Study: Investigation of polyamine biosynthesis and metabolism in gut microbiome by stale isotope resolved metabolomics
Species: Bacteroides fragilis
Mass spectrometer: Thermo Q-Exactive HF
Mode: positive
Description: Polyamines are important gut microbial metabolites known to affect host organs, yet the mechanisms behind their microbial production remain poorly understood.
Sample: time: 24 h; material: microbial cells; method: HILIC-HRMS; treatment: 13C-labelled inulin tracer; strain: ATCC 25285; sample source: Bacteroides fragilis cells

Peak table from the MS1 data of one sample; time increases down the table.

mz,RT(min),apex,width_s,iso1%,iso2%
238.092,12.82,1.7e6,19,-,-
121.065,12.82,9.7e5,5,-,-
129.018,12.82,2.6e5,16,-,-
193.034,12.83,7.1e5,14,-,-
407.043,12.83,4.5e5,14,-,-
175.024,12.83,4.2e5,15,-,-
59.061,12.85,3.1e6,2,-,-
101.079,12.87,5.0e5,32,-,-
114.092,12.90,8.0e5,18,-,-
190.107,12.90,5.1e5,332,-,-
206.152,12.91,2.2e6,24,27,-
90.055,12.93,4.7e5,12,-,-
86.060,12.93,4.4e5,63,-,-
191.085,12.93,4.0e5,18,-,-
88.113,13.00,2.8e5,9,-,-
284.196,13.00,4.4e5,112,-,-
131.081,13.01,6.9e5,15,-,-
90.055,13.01,4.3e5,35,-,-
242.161,13.01,3.4e5,23,-,-
307.059,13.01,3.1e5,23,-,-
90.092,13.09,5.1e5,12,-,-
131.081,13.10,7.1e5,48,-,-
227.139,13.14,4.2e5,25,-,-
104.107,13.17,2.3e6,3,-,-
90.092,13.17,5.2e5,5,-,-
114.092,13.18,8.0e5,2,9,-
114.091,13.19,9.1e5,5,-,-
90.092,13.19,5.3e5,12,-,-
176.147,13.19,5.1e5,18,-,-
384.402,13.23,1.3e6,201,-,-
336.326,13.23,7.0e5,275,-,-
139.095,13.24,7.9e5,31,-,-
475.425,13.24,5.9e5,27,-,-
109.124,13.24,4.0e5,3,-,-
309.165,13.25,1.2e6,61,16,-
131.118,13.25,1.0e6,22,8,-
88.112,13.25,5.6e5,12,-,-
122.068,13.25,9.4e5,4,4,-
152.070,13.26,2.4e5,32,-,-
74.097,13.27,5.2e5,4,-,-
105.111,13.28,8.3e5,2,-,-
74.097,13.31,6.1e5,2,-,-
250.038,13.32,3.1e5,17,-,-
150.055,13.32,6.1e5,31,-,-
349.179,13.32,2.7e5,34,-,-
74.097,13.33,5.9e5,3,-,-
396.394,13.36,6.0e5,147,-,-
305.149,13.37,2.4e5,27,20,20
153.102,13.37,6.2e5,25,-,-
109.124,13.38,2.9e6,4,-,-
293.043,13.39,2.5e5,16,-,-
104.104,13.43,9.3e5,2,-,-
104.103,13.43,7.1e5,5,-,-
59.061,13.45,3.1e6,3,-,-
104.103,13.46,1.0e6,2,-,-
104.168,13.47,6.8e5,4,-,-
104.048,13.47,5.9e5,2,-,-
104.167,13.48,7.9e5,4,-,-
104.101,13.48,3.7e5,8,-,-
130.159,13.49,7.4e5,60,-,-
271.195,13.49,4.9e5,41,-,-
104.033,13.49,3.6e5,2,-,-
242.150,13.49,7.5e5,28,-,-
104.181,13.52,3.5e5,4,-,-
104.048,13.53,6.0e5,3,-,-
104.168,13.53,5.8e5,5,-,-
104.415,13.54,3.2e5,6,-,-
104.103,13.55,1.4e6,5,-,-
106.114,13.55,3.0e5,21,-,-
104.167,13.56,8.3e5,4,-,-
104.112,13.59,6.7e5,24,-,-
104.115,13.59,3.4e5,8,-,-
201.142,13.61,1.4e6,24,-,-
108.121,13.62,1.1e6,22,-,-
60.081,13.62,8.8e5,23,-,-
238.155,13.62,5.3e5,22,-,-
411.226,13.62,2.6e5,15,-,-
104.110,13.66,1.0e6,15,-,-
104.071,13.67,2.7e6,3,-,-
103.800,13.67,3.9e5,10,-,-
104.415,13.67,3.5e5,10,-,-
104.034,13.69,4.4e5,7,-,-
183.113,13.69,4.0e5,39,-,-
104.104,13.70,1.2e6,5,-,-
74.097,13.70,8.8e5,26,-,-
104.048,13.70,6.4e5,8,-,-
123.092,13.73,4.2e5,84,-,-
104.167,13.73,9.1e5,6,9,-
251.160,13.75,3.5e5,23,28,-
104.104,13.76,9.2e5,3,-,-
104.071,13.77,3.1e6,3,-,-
121.065,13.79,2.3e6,6,-,-
104.071,13.81,2.9e6,2,-,-
104.167,13.85,5.1e5,3,-,-
104.071,13.87,3.0e6,4,-,-
138.091,13.87,1.3e6,8,-,-
62.061,13.88,9.4e5,3,-,-
121.065,13.89,1.5e6,10,-,-
114.091,13.89,8.3e5,15,-,-
131.081,13.89,6.4e5,4,8,-
359.187,13.91,3.2e5,20,-,-
62.061,13.93,1.6e6,3,-,-
306.676,13.93,4.2e5,17,-,-
86.060,13.94,3.7e5,21,-,-
265.111,13.95,2.5e5,27,19,-
62.061,13.96,2.1e6,2,-,-
114.091,13.97,8.6e5,7,-,-
224.139,13.97,3.9e5,36,-,-
131.081,14.00,6.4e5,22,-,-
130.159,14.00,6.1e5,15,-,-
105.111,14.01,2.2e6,5,-,-
272.663,14.05,4.6e5,31,8,-
152.127,14.09,1.5e6,22,-,-
185.128,14.09,1.3e6,22,3,-
369.249,14.09,9.0e5,25,-,-
135.092,14.09,3.3e5,35,-,-
114.091,14.10,7.6e5,3,-,-
400.397,14.10,3.1e5,23,-,-
185.630,14.13,2.9e5,20,13,-
114.091,14.13,8.0e5,4,-,-
292.165,14.15,9.5e5,30,-,-
399.394,14.19,9.9e5,25,-,-
89.079,14.19,3.2e5,10,-,-
179.128,14.21,2.1e6,22,22,-
104.071,14.23,2.4e6,3,-,-
144.138,14.23,3.3e5,19,-,-
357.249,14.23,1.5e6,21,20,-
172.120,14.23,4.2e5,22,-,-
257.160,14.24,7.5e5,21,-,-
116.071,14.24,6.8e5,5,-,-
231.153,14.24,3.6e5,20,-,-
115.087,14.28,5.0e5,3,-,-
130.159,14.30,5.9e5,21,-,-
74.097,14.30,5.0e5,4,-,-
343.233,14.30,3.2e5,21,-,-
62.061,14.31,2.9e6,5,-,-
114.091,14.34,8.0e5,4,-,-
74.097,14.34,5.4e5,2,-,-
256.153,14.34,2.9e5,22,-,-
74.097,14.38,4.6e5,9,-,-
129.102,14.38,3.8e5,28,-,-
114.055,14.39,7.5e5,4,-,-
133.584,14.41,6.0e5,20,-,-
266.161,14.42,1.0e6,23,-,-
114.091,14.42,8.2e5,9,-,-
85.076,14.49,7.0e5,6,-,-
86.060,14.49,6.6e5,10,-,-
85.076,14.52,9.1e5,3,-,-
103.087,14.52,5.9e5,6,-,-
344.184,14.52,4.3e5,20,-,-
134.100,14.53,2.2e6,26,-,-
318.213,14.53,3.1e5,16,-,-
265.187,14.54,8.6e5,16,-,-
130.159,14.54,6.0e5,7,-,-
374.248,14.54,2.8e5,30,-,-
74.097,14.55,5.2e5,42,-,-
169.097,14.58,5.3e5,25,12,-
134.094,14.58,3.1e5,22,-,-
187.126,14.59,2.5e6,34,18,-
373.244,14.59,1.6e6,30,-,-
243.134,14.59,7.9e5,54,-,-
86.060,14.61,1.3e6,7,-,-
103.087,14.61,9.1e5,5,-,-
114.092,14.62,7.6e5,5,-,-
70.066,14.62,5.1e5,22,-,-
163.108,14.63,7.7e5,28,-,-
130.159,14.63,6.3e5,2,-,-
131.081,14.63,6.0e5,39,-,-
155.079,14.63,5.6e5,22,-,-
112.087,14.64,9.0e5,8,-,-
117.074,14.64,6.8e5,29,-,-
133.100,14.64,4.6e5,3,-,-
103.087,14.65,1.0e6,5,5,-
101.079,14.67,5.6e5,74,-,-
86.060,14.69,1.4e6,6,-,-
103.087,14.71,8.8e5,4,-,-
249.191,14.71,5.8e5,20,-,-
144.065,14.71,2.7e5,27,-,-
104.071,14.72,2.0e6,11,-,-
86.061,14.75,1.3e6,11,6,-
103.087,14.76,8.8e5,3,-,-
109.076,14.80,1.2e6,15,8,-
139.086,14.81,6.1e5,33,-,-
104.071,14.82,1.9e6,3,-,-
288.148,14.83,1.9e6,31,13,-
279.145,14.83,7.9e5,20,15,-
130.159,14.83,6.1e5,14,-,-
210.123,14.83,3.1e5,18,-,-
257.180,14.83,2.9e5,34,-,-
114.055,14.84,1.7e6,11,-,-
109.076,14.84,1.1e6,2,-,-
115.087,14.87,1.7e6,6,-,-
109.076,14.87,1.1e6,21,-,-
95.061,14.89,5.1e5,8,-,-
254.173,14.90,4.0e5,31,-,-
104.071,14.94,2.5e6,5,-,-
256.176,14.94,2.3e6,35,-,-
115.087,14.94,1.3e6,3,-,-
255.158,14.94,1.1e6,32,-,-
63.539,14.95,3.4e5,28,-,-
256.167,14.98,6.1e5,34,-,-
130.159,14.98,5.6e5,6,-,-
116.071,14.99,3.1e6,4,-,-
254.145,14.99,5.8e5,31,-,-
114.091,15.01,8.1e5,10,-,-
254.391,15.01,2.4e5,6,-,-
111.092,15.04,2.9e5,126,-,-
266.680,15.04,2.5e5,27,-,-
115.087,15.07,9.2e5,3,-,-
95.061,15.07,7.5e5,9,-,-
130.159,15.07,6.2e5,30,14,-
254.148,15.07,5.6e5,18,-,-
113.108,15.07,3.6e5,57,-,-
254.181,15.07,2.4e5,27,-,-
350.223,15.08,5.7e5,21,-,-
161.128,15.09,1.5e6,22,8,-
252.134,15.09,3.1e5,17,-,-
273.144,15.09,3.0e5,24,-,-
243.145,15.10,1.4e6,26,12,-
266.178,15.10,9.5e5,32,-,-
114.055,15.10,6.4e5,2,-,-
117.102,15.10,2.7e5,23,-,-
195.113,15.10,2.7e5,33,-,-
116.071,15.11,2.4e6,13,-,-
95.061,15.12,8.5e5,3,-,-
115.087,15.14,8.4e5,8,-,-
217.137,15.14,3.4e5,23,13,-
188.139,15.14,2.7e5,18,-,-
60.045,15.14,2.6e5,176,-,-
95.061,15.14,8.6e5,5,-,-
171.149,15.17,6.0e5,644,-,-
319.161,15.17,3.6e5,24,-,-
90.092,15.17,2.5e5,37,-,-
333.165,15.20,3.7e5,20,-,-
133.584,15.21,1.2e6,7,-,-
95.061,15.23,6.3e5,17,-,-
116.071,15.24,1.9e6,8,-,-
115.087,15.28,6.2e5,4,-,-
114.092,15.28,8.2e5,28,-,-
215.016,15.31,3.7e5,34,-,-
133.584,15.32,1.6e6,7,-,-
133.584,15.36,1.7e6,8,-,-
229.118,15.36,1.7e6,27,12,-
115.087,15.36,6.2e5,10,-,-
134.086,15.36,3.1e5,21,-,-
146.129,15.37,4.1e5,35,-,-
259.129,15.39,6.8e5,29,-,-
266.161,15.40,2.9e6,30,14,-
86.061,15.45,3.2e5,31,-,-
199.108,15.46,2.8e6,21,-,-
84.081,15.48,3.7e5,7,-,-
309.165,15.49,4.2e5,37,-,-
104.071,15.49,2.6e6,32,-,-
133.584,15.49,1.5e6,10,-,-
115.087,15.49,4.6e5,2,-,-
303.155,15.49,2.8e5,20,-,-
74.097,15.50,4.4e5,37,-,-
128.071,15.51,2.9e5,6,-,-
84.081,15.52,6.2e5,2,-,-
203.150,15.52,2.5e5,23,-,-
130.086,15.52,6.4e5,3,-,-
247.140,15.53,3.5e5,19,-,-
200.111,15.53,2.9e5,19,-,-
130.086,15.56,1.4e6,2,-,-
59.061,15.58,3.0e6,1,-,-
102.092,15.59,6.2e5,3,-,-
114.092,15.61,6.3e5,3,-,-
99.092,15.61,5.5e5,3,-,-
59.061,15.64,3.1e6,5,-,-
257.153,15.65,3.1e5,14,-,-
129.102,15.73,8.5e5,6,-,-
104.071,15.73,1.7e6,7,-,-
207.626,15.74,7.1e5,29,-,-
117.102,15.76,8.1e5,5,-,-
59.061,15.80,3.1e6,3,-,-
129.102,15.81,1.2e6,5,-,-
147.121,15.81,5.8e5,17,-,-
147.102,15.81,5.6e5,5,-,-
131.081,15.81,4.9e5,115,-,-
147.125,15.81,3.1e5,5,-,-
147.214,15.82,8.4e5,4,-,-
147.010,15.82,4.7e5,6,-,-
147.012,15.83,4.2e5,4,-,-
147.215,15.83,3.8e5,5,-,-
147.238,15.83,2.6e5,7,-,-
112.087,15.83,1.4e6,20,-,-
117.102,15.83,1.2e6,8,-,-
114.055,15.83,5.8e5,32,-,-
148.119,15.83,4.2e5,6,-,-
104.071,15.84,1.7e6,9,-,-
103.095,15.84,8.8e5,23,-,-
147.107,15.86,1.6e6,13,-,-
129.102,15.86,1.3e6,17,-,-
85.078,15.86,3.3e5,9,-,-
169.095,15.87,1.7e6,40,-,-
147.104,15.87,7.5e5,9,-,-
160.060,15.87,3.7e5,27,-,-
146.597,15.87,3.4e5,14,-,-
147.630,15.87,3.1e5,10,-,-
146.989,15.88,5.6e5,5,-,-
294.222,15.88,5.0e5,24,-,-
147.235,15.88,3.9e5,6,-,-
147.123,15.88,3.9e5,9,-,-
84.028,15.88,3.1e5,3,-,-
84.078,15.89,5.6e5,8,-,-
143.081,15.90,9.5e5,23,-,-
191.103,15.90,4.1e5,17,-,-
82.066,15.91,6.7e5,20,-,-
144.065,15.91,5.1e5,31,-,-
149.120,15.91,2.9e5,20,-,-
101.108,15.91,2.5e5,17,-,-
358.200,15.91,2.3e6,35,15,-
148.110,15.91,1.4e6,19,-,-
59.061,15.92,3.0e6,7,-,-
115.087,15.92,9.2e5,26,-,-
85.065,15.92,8.9e5,19,-,-
111.092,15.92,3.7e5,67,-,-
145.097,15.92,2.6e5,19,-,-
74.097,15.93,4.2e5,14,-,-
117.102,15.94,1.3e6,7,-,-
85.078,15.94,2.8e5,4,-,-
129.074,15.96,2.3e6,7,8,-
128.076,15.96,2.8e5,19,-,-
147.216,15.98,2.5e5,3,-,-
259.171,16.00,4.6e5,26,-,-
147.013,16.00,3.0e5,9,-,-
117.102,16.02,8.9e5,10,-,-
148.119,16.02,3.2e5,10,-,-
84.037,16.05,2.7e5,6,-,-
85.085,16.05,3.1e6,6,-,-
315.200,16.06,4.8e5,33,-,-
104.071,16.09,1.6e6,2,-,-
147.214,16.11,3.1e5,6,-,-
125.071,16.12,3.4e5,26,-,-
104.071,16.12,1.6e6,3,-,-
319.150,16.13,7.9e5,19,13,-
147.107,16.13,4.5e5,5,-,-
95.061,16.14,5.6e5,7,-,-
114.092,16.15,6.4e5,10,-,-
130.097,16.16,3.5e5,4,-,-
129.074,16.18,1.2e6,2,-,-
257.153,16.20,3.8e5,71,-,-
104.071,16.20,1.7e6,8,-,-
304.176,16.20,1.4e6,41,16,-
255.097,16.20,1.4e6,31,-,-
285.167,16.21,1.8e6,19,12,-
194.084,16.21,1.7e6,655,-,-
85.085,16.21,1.4e6,8,-,-
229.142,16.21,3.0e5,25,-,-
252.163,16.22,4.3e5,27,-,-
74.097,16.22,4.1e5,16,-,-
123.055,16.22,3.8e5,27,-,-
175.109,16.25,3.2e5,5,-,-
95.061,16.28,1.2e6,9,-,-
104.071,16.32,1.5e6,6,-,-
175.250,16.33,4.1e5,2,-,-
102.092,16.35,2.4e6,5,-,-
95.061,16.35,1.3e6,5,-,-
174.985,16.35,4.7e5,7,-,-
113.108,16.35,3.8e5,33,-,-
114.055,16.36,7.0e5,6,-,-
174.989,16.36,3.6e5,4,-,-
175.251,16.37,6.1e5,3,-,-
70.066,16.38,1.5e6,4,-,-
145.108,16.40,1.7e6,4,-,-
104.071,16.40,1.3e6,6,-,-
70.066,16.41,2.3e6,2,-,-
129.113,16.41,2.0e6,5,-,-
130.087,16.41,6.7e5,7,-,-
258.156,16.45,2.6e6,32,-,-
102.092,16.45,1.5e6,6,-,-
114.055,16.47,1.7e6,6,-,-
175.126,16.47,1.2e6,6,-,-
410.189,16.47,3.7e5,53,-,-
175.279,16.47,7.4e5,5,-,-
174.956,16.47,4.3e5,3,-,-
89.079,16.47,3.3e5,114,-,-
60.056,16.48,8.3e5,7,-,-
175.104,16.48,5.4e5,8,-,-
146.092,16.49,2.7e6,8,-,-
104.071,16.49,1.3e6,14,-,-
174.959,16.49,5.9e5,5,-,-
259.159,16.49,3.0e5,28,-,-
175.127,16.50,1.5e6,16,-,-
114.055,16.51,1.9e6,3,-,-
174.450,16.51,4.9e5,14,-,-
175.791,16.51,4.7e5,14,-,-
118.087,16.52,3.2e6,3,-,-
127.103,16.54,2.4e5,11,-,-
59.061,16.54,3.0e6,8,-,-
175.112,16.54,2.7e6,11,-,-
114.055,16.54,2.1e6,3,-,-
175.107,16.54,8.9e5,20,-,-
143.093,16.54,7.5e5,20,-,-
116.082,16.54,3.5e5,8,-,-
161.103,16.54,3.4e5,25,-,-
132.102,16.54,3.1e5,43,-,-
175.110,16.55,2.2e6,24,-,-
128.082,16.55,2.0e6,11,-,-
116.071,16.55,8.6e5,30,-,-
